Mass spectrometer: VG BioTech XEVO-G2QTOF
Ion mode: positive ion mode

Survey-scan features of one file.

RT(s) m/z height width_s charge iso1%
279 233.113 1.6e2 3 - -
279 125.098 1.5e2 11 - -
279 749.271 1.4e2 9 - -
279 778.267 1.2e2 3 - -
279 119.085 4.0e2 3 - -
279 193.161 1.6e2 4 - -
279 1100.446 1.2e2 3 - -
280 644.254 1.8e2 4 - -
280 169.980 1.6e2 9 - -
280 694.218 1.2e2 4 - -
280 1088.416 2.5e2 2 - -
280 651.206 2.0e2 4 - -
280 664.216 1.9e2 3 - -
281 606.279 3.4e2 4 - -
281 590.279 3.1e2 3 - -
281 708.286 2.0e2 6 - -
281 154.990 1.8e2 5 - -
281 339.107 1.6e2 9 - -
281 199.134 1.5e2 6 - -
281 171.990 1.3e2 8 - -
282 175.150 2.2e2 8 - -
282 662.270 3.3e2 6 - -
282 664.201 1.9e2 8 - -
282 99.081 1.8e2 4 - -
282 649.288 1.4e2 7 - -
283 646.270 3.0e2 4 - -
283 664.276 2.2e2 6 - -
283 557.229 1.1e2 8 - -
284 502.264 4.2e2 5 - -
284 509.188 3.2e2 4 - -
284 648.299 3.0e2 5 - -
284 664.293 1.4e2 5 - -
285 648.285 3.1e2 7 - -
285 645.172 2.7e2 4 - -
285 229.158 2.0e2 6 - -
285 630.278 1.5e2 5 - -
285 163.043 1.4e2 8 - -
285 409.221 3.5e2 5 - -
285 527.192 3.2e2 5 1 34
285 545.210 2.5e2 5 - -
